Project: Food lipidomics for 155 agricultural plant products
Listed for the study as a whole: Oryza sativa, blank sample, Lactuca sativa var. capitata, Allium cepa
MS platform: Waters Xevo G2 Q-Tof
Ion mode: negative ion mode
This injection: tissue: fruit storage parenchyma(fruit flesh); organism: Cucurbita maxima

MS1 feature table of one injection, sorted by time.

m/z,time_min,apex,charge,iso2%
732.456,9.80,1.9e2,1,-
737.443,9.80,3.0e2,-,-
130.045,9.80,2.4e2,-,-
257.816,9.80,2.3e2,-,-
320.716,9.80,4.9e2,-,-
697.483,9.80,4.7e2,-,-
694.460,9.80,4.4e2,-,-
123.057,9.81,2.0e2,-,-
219.844,9.81,3.0e2,-,-
221.839,9.81,2.7e2,-,-
144.878,9.81,2.4e2,-,-
195.817,9.82,4.2e2,-,-
182.837,9.82,3.4e2,-,-
255.816,9.82,2.9e2,-,-
318.723,9.82,2.4e2,-,-
698.480,9.82,2.0e2,-,-
733.445,9.83,2.5e2,-,-
324.709,9.83,2.2e2,-,-
187.943,9.83,2.4e2,-,-
106.040,9.83,1.9e2,-,-
124.052,9.83,1.9e2,-,-
737.427,9.83,1.8e2,-,-
732.436,9.85,3.3e2,-,-
757.446,9.85,2.8e2,-,-
696.472,9.86,3.6e2,-,-
199.802,9.86,2.6e2,-,-
219.847,9.86,2.5e2,-,-
756.451,9.87,2.5e2,-,-
698.488,9.88,2.3e2,-,-
754.420,9.88,3.9e2,-,-
768.433,9.88,1.8e2,-,-
123.057,9.88,2.8e2,-,-
767.422,9.88,1.9e2,-,-
320.718,9.89,4.8e2,-,-
485.281,9.89,2.3e2,-,-
754.436,9.90,5.5e2,-,-
698.477,9.90,2.8e2,-,-
194.077,9.90,2.6e2,-,-
757.445,9.90,2.0e2,-,-
789.389,9.90,4.6e2,-,-
127.051,9.90,1.9e2,-,-
136.049,9.92,3.1e2,-,-
732.442,9.93,3.2e2,-,-
695.461,9.93,6.6e2,-,-
767.420,9.93,2.5e2,-,-
134.036,9.94,2.4e2,-,-
124.054,9.94,2.8e2,-,-
219.844,9.94,2.6e2,-,-
755.429,9.94,2.4e2,-,-
199.805,9.95,3.6e2,-,-
789.406,9.95,3.1e2,-,-
195.810,9.96,4.3e2,-,-
146.962,9.96,2.7e2,-,-
694.444,9.96,2.5e2,-,-
692.430,9.97,5.5e2,-,-
234.867,9.97,3.8e2,-,-
129.019,9.97,2.6e2,-,-
134.036,9.97,2.5e2,-,-
199.802,9.97,1.9e2,-,-
182.839,9.97,3.4e2,-,-
791.410,9.97,3.0e2,-,-
767.431,9.98,2.5e2,-,-
322.712,9.98,5.4e2,-,-
106.039,9.98,2.3e2,-,-
138.031,9.99,1.9e2,-,-
729.429,9.99,2.0e2,-,-
146.963,9.99,2.2e2,-,-
694.457,10.00,3.6e2,-,-
733.459,10.00,3.8e2,-,-
123.055,10.01,3.2e2,-,-
320.714,10.01,4.1e2,-,-
737.438,10.01,2.4e2,-,-
197.809,10.01,6.5e2,-,-
199.810,10.01,3.1e2,-,-
110.040,10.01,2.4e2,-,-
286.763,10.01,2.1e2,-,-
144.883,10.02,4.9e2,-,-
195.814,10.02,4.4e2,-,-
137.027,10.02,2.2e2,-,-
732.441,10.03,3.4e2,-,-
322.717,10.03,3.3e2,-,-
146.879,10.03,2.2e2,-,-
756.450,10.04,2.2e2,-,-
694.445,10.04,6.3e2,-,-
485.286,10.04,2.5e2,-,-
320.719,10.04,3.8e2,-,-
162.893,10.04,2.2e2,-,-
761.448,10.04,2.0e2,-,-
142.881,10.05,3.8e2,-,-
324.711,10.05,2.1e2,-,-
100.934,10.05,1.9e2,-,-
756.437,10.05,3.0e2,-,-
136.050,10.06,1.8e2,-,-
737.446,10.06,3.1e2,-,-
734.452,10.06,2.0e2,-,-
672.463,10.06,6.0e2,-,-
139.006,10.06,3.0e2,-,-
106.041,10.06,2.8e2,-,-
767.384,10.06,2.2e2,-,-
695.464,10.07,4.7e2,1,-
148.051,10.07,2.2e2,-,-
727.406,10.07,2.5e2,-,-
124.050,10.07,1.9e2,-,-
732.453,10.09,6.6e2,-,-
756.449,10.09,3.6e2,-,-
197.809,10.09,3.5e2,-,-
324.715,10.10,3.6e2,-,-
698.493,10.10,1.9e2,-,-
485.281,10.11,5.2e2,-,-
694.445,10.11,4.6e2,-,-
157.932,10.12,4.1e2,-,-
182.836,10.12,3.5e2,-,-
789.403,10.12,3.1e2,-,-
695.468,10.13,5.4e2,-,-
195.806,10.13,2.9e2,-,-
692.434,10.13,6.5e2,-,-
110.040,10.14,2.1e2,-,-
134.032,10.14,2.2e2,-,-
137.030,10.14,3.0e2,-,-
318.714,10.14,2.7e2,-,-
697.482,10.15,5.8e2,1,-
732.448,10.15,5.3e2,-,-
144.878,10.15,3.8e2,-,-
130.038,10.15,3.7e2,-,-
139.006,10.15,2.5e2,-,-
767.421,10.16,3.3e2,-,-
485.283,10.16,4.4e2,-,-
673.482,10.16,3.1e2,-,-
791.411,10.17,3.1e2,-,-
187.940,10.17,2.2e2,-,-
142.880,10.18,4.2e2,-,-
789.405,10.19,4.6e2,-,-
696.466,10.19,4.6e2,-,-
144.882,10.19,4.2e2,-,-
754.434,10.19,3.0e2,-,-
127.049,10.19,1.9e2,-,-
195.815,10.19,3.9e2,-,-
142.882,10.21,4.0e2,-,-
694.445,10.21,3.2e2,-,-
146.968,10.21,2.1e2,-,-
110.035,10.21,1.9e2,-,-
144.879,10.21,6.4e2,-,-
727.411,10.21,2.8e2,-,-
322.720,10.22,5.3e2,-,-
219.844,10.22,2.3e2,-,-
123.049,10.22,1.9e2,-,-
732.451,10.22,2.7e2,-,-
696.484,10.22,2.6e2,-,-
123.058,10.23,4.4e2,-,-
106.041,10.23,2.8e2,-,-
136.052,10.23,2.6e2,-,-
672.466,10.24,6.8e2,1,-
320.715,10.24,3.1e2,-,-
485.273,10.24,2.1e2,-,-
199.807,10.24,2.6e2,-,-
697.476,10.25,6.3e2,-,-
759.425,10.25,4.6e2,-,-
106.039,10.25,3.7e2,-,-
201.959,10.25,1.9e2,-,-
146.881,10.25,3.3e2,-,-
697.484,10.25,3.0e2,-,-
776.416,10.25,2.1e2,-,-
139.006,10.26,1.9e2,-,-
485.283,10.26,3.2e2,-,-
733.432,10.27,1.9e2,-,-
318.720,10.27,2.1e2,-,-
130.040,10.28,1.9e2,-,-
219.846,10.29,3.2e2,-,-
134.036,10.29,1.9e2,-,-
813.401,10.29,4.6e2,-,-
754.431,10.31,5.2e2,-,-
769.420,10.31,2.0e2,-,-
697.468,10.32,4.4e2,-,-
187.942,10.33,2.7e2,-,-
320.716,10.33,3.7e2,-,-
106.038,10.33,2.3e2,-,-
199.802,10.33,2.1e2,-,-
727.411,10.33,2.4e2,1,-
673.480,10.34,3.1e2,-,-
201.962,10.34,2.6e2,-,-
789.410,10.34,2.5e2,-,-
430.637,10.34,2.1e2,-,-
754.447,10.35,3.2e2,-,-
123.057,10.35,2.9e2,-,-
729.416,10.35,2.9e2,-,-
696.478,10.35,2.6e2,-,-
697.487,10.35,5.9e2,-,-
197.809,10.35,5.2e2,-,-
122.035,10.35,2.2e2,-,-
695.464,10.36,6.6e2,-,-
322.714,10.36,4.6e2,-,-
199.807,10.36,3.7e2,-,-
146.966,10.37,3.0e2,-,-
698.480,10.37,2.6e2,-,-
322.718,10.38,2.6e2,-,-
728.391,10.38,1.9e2,-,-
201.802,10.38,2.6e2,-,-
789.388,10.38,2.3e2,-,-
756.435,10.38,2.0e2,-,-
672.462,10.39,3.8e2,-,-
694.452,10.39,5.9e2,-,-
754.409,10.39,3.2e2,-,-
226.905,10.40,2.6e2,-,-
106.036,10.40,2.5e2,-,-
195.809,10.41,4.4e2,-,-
789.402,10.41,3.1e2,-,-
767.410,10.41,2.4e2,-,-
697.471,10.42,5.5e2,-,-
219.847,10.42,5.2e2,-,-
144.881,10.42,4.9e2,-,-
146.878,10.43,2.2e2,-,-
137.035,10.43,2.8e2,-,-
320.714,10.43,3.5e2,-,-
322.721,10.43,3.3e2,-,-
257.822,10.44,3.3e2,-,-
123.055,10.44,2.8e2,-,-
182.838,10.44,2.6e2,-,-
130.039,10.44,2.0e2,-,-
162.835,10.44,1.8e2,-,-
694.448,10.44,6.0e2,-,-
754.436,10.44,3.8e2,-,-
756.456,10.44,3.1e2,-,-
134.036,10.44,3.0e2,-,-
144.879,10.45,2.9e2,-,-
160.840,10.45,2.0e2,-,-
672.469,10.46,4.6e2,-,-
195.813,10.47,6.6e2,-,-
755.442,10.47,3.0e2,-,-
322.713,10.47,2.7e2,-,-
694.466,10.48,5.9e2,-,-
182.836,10.48,2.5e2,-,-
767.423,10.48,2.3e2,-,-
318.720,10.48,5.5e2,-,-
199.805,10.48,3.6e2,-,-
142.884,10.48,3.6e2,-,-
695.460,10.49,5.7e2,-,-
187.941,10.49,3.1e2,-,-
139.010,10.49,1.8e2,-,-
791.425,10.50,2.5e2,-,-
257.823,10.50,2.4e2,-,-
127.048,10.50,2.7e2,-,-
146.965,10.51,2.8e2,-,-
673.467,10.52,4.9e2,-,-
136.047,10.52,2.9e2,-,-
124.049,10.52,2.3e2,-,-
757.462,10.52,1.9e2,-,-
789.402,10.53,4.1e2,-,-
138.023,10.53,2.4e2,-,-
324.709,10.54,2.6e2,-,-
694.449,10.54,3.7e2,-,-
106.044,10.54,2.5e2,-,-
767.410,10.55,4.6e2,-,-
697.480,10.55,5.6e2,-,-
142.883,10.55,4.1e2,-,-
322.714,10.55,3.4e2,-,-
144.879,10.55,3.1e2,-,-
195.805,10.55,2.5e2,-,-
134.033,10.55,2.1e2,-,-
320.717,10.56,4.5e2,-,-
121.031,10.56,2.9e2,-,-
157.932,10.57,2.2e2,-,-
754.431,10.58,3.9e2,-,-
737.436,10.59,4.9e2,-,-
767.430,10.59,3.7e2,-,-
187.942,10.59,2.9e2,-,-
144.880,10.60,4.4e2,-,-
485.288,10.60,2.7e2,-,-
106.039,10.60,2.3e2,-,-
673.481,10.61,2.4e2,-,-
134.037,10.61,2.0e2,-,-
320.714,10.62,5.7e2,-,-
672.478,10.62,3.1e2,-,-
695.465,10.63,4.5e2,-,-
124.049,10.63,2.4e2,-,-
672.462,10.63,5.2e2,-,-
318.719,10.63,2.6e2,-,-
485.277,10.63,2.4e2,-,-
127.048,10.64,1.9e2,-,-
692.444,10.64,4.9e2,-,-
199.805,10.64,2.1e2,-,-
324.713,10.65,2.7e2,-,-
121.041,10.65,1.9e2,-,-
137.007,10.66,3.6e2,-,-
136.052,10.66,2.8e2,-,-
219.850,10.66,2.2e2,-,-
106.041,10.66,2.6e2,-,-
692.434,10.66,4.2e2,-,-
148.053,10.66,2.0e2,-,-
697.483,10.67,3.3e2,-,-
725.522,10.67,2.3e2,-,-
257.825,10.67,1.9e2,-,-
162.841,10.68,2.5e2,-,-
110.034,10.68,2.3e2,-,-
142.881,10.68,5.4e2,-,-
737.438,10.68,2.7e2,-,-
187.941,10.69,2.7e2,-,-
698.487,10.69,2.1e2,-,-
696.482,10.69,4.2e2,-,-
732.451,10.69,3.7e2,-,-
199.805,10.69,2.5e2,-,-
139.012,10.70,2.6e2,-,-
134.036,10.70,3.0e2,-,-
142.876,10.70,2.9e2,-,-
727.410,10.70,2.8e2,-,-
197.808,10.71,6.0e2,-,-
124.049,10.71,3.0e2,-,-
694.448,10.71,3.0e2,-,-
146.966,10.71,2.6e2,-,-
219.845,10.71,3.7e2,-,-
672.474,10.71,4.8e2,1,-
697.493,10.71,3.8e2,1,37
146.963,10.72,3.8e2,-,-
754.431,10.72,2.8e2,-,-
110.037,10.72,4.5e2,-,-
756.450,10.73,2.7e2,-,-
727.424,10.73,1.9e2,-,-
692.444,10.73,4.2e2,-,-
221.842,10.73,2.3e2,-,-
195.810,10.74,3.4e2,-,-
485.289,10.74,2.7e2,-,-
182.833,10.74,4.7e2,-,-
197.805,10.74,4.7e2,-,-
696.470,10.74,2.5e2,-,-
322.718,10.75,4.3e2,-,-
226.897,10.75,2.8e2,-,-
137.013,10.75,2.3e2,-,-
767.426,10.75,2.5e2,-,-
187.943,10.76,3.4e2,-,-
937.534,10.76,2.1e2,-,-
124.050,10.77,2.7e2,-,-
322.713,10.78,4.5e2,-,-
321.965,10.78,2.4e2,-,-
734.454,10.78,2.4e2,-,-
195.813,10.79,3.5e2,-,-
182.838,10.79,2.4e2,-,-
148.050,10.79,4.1e2,-,-
142.883,10.79,3.2e2,-,-
157.929,10.79,1.8e2,-,-
146.966,10.79,4.9e2,-,-
324.721,10.79,2.4e2,-,-
146.879,10.79,2.3e2,-,-
219.845,10.80,3.3e2,-,-
754.434,10.80,2.9e2,-,-
729.424,10.81,2.2e2,-,-
162.841,10.81,4.1e2,-,-
694.452,10.81,4.4e2,-,-
106.041,10.82,2.5e2,-,-
732.444,10.83,3.5e2,-,-
134.039,10.83,2.1e2,-,-
756.461,10.83,2.0e2,-,-
755.433,10.84,2.8e2,-,-
754.431,10.84,2.7e2,-,-
430.621,10.84,2.4e2,-,-
182.834,10.85,3.8e2,-,-
733.451,10.85,3.9e2,1,-
221.844,10.86,4.7e2,-,-
729.401,10.87,5.2e2,-,-
123.057,10.87,2.6e2,-,-
697.485,10.88,4.5e2,-,-
142.883,10.89,3.6e2,-,-
224.896,10.89,2.0e2,-,-
146.964,10.90,4.0e2,-,-
727.408,10.90,2.5e2,-,-
672.464,10.91,3.2e2,-,-
754.430,10.91,4.3e2,-,-
195.809,10.92,4.0e2,-,-
791.404,10.92,2.9e2,-,-
698.481,10.92,2.1e2,-,-
693.445,10.92,6.6e2,-,-
110.042,10.92,1.8e2,-,-
692.437,10.93,6.6e2,-,-
789.407,10.93,2.4e2,-,-
789.395,10.94,2.5e2,-,-
732.451,10.94,2.9e2,-,-
219.847,10.94,2.4e2,-,-
148.048,10.94,2.4e2,-,-
134.035,10.94,2.2e2,-,-
123.053,10.94,3.6e2,-,-
696.468,10.94,2.6e2,-,-
755.427,10.95,3.6e2,-,-
124.047,10.95,2.3e2,-,-
769.429,10.96,1.9e2,-,-
197.807,10.96,4.7e2,-,-
737.449,10.96,3.0e2,-,-
320.713,10.96,4.1e2,-,-
697.491,10.97,4.8e2,-,-
672.476,10.98,5.3e2,-,-
130.040,10.98,2.2e2,-,-
106.040,10.99,3.1e2,-,-
692.435,11.00,5.6e2,-,-
754.444,11.00,2.4e2,1,-
148.049,11.00,2.2e2,-,-
485.286,11.02,5.1e2,-,-
320.713,11.02,4.2e2,-,-
127.049,11.02,3.0e2,-,-
733.449,11.02,2.7e2,-,-
324.708,11.03,3.2e2,-,-
136.051,11.03,2.0e2,-,-
197.808,11.03,5.5e2,-,-
754.426,11.03,2.7e2,-,-
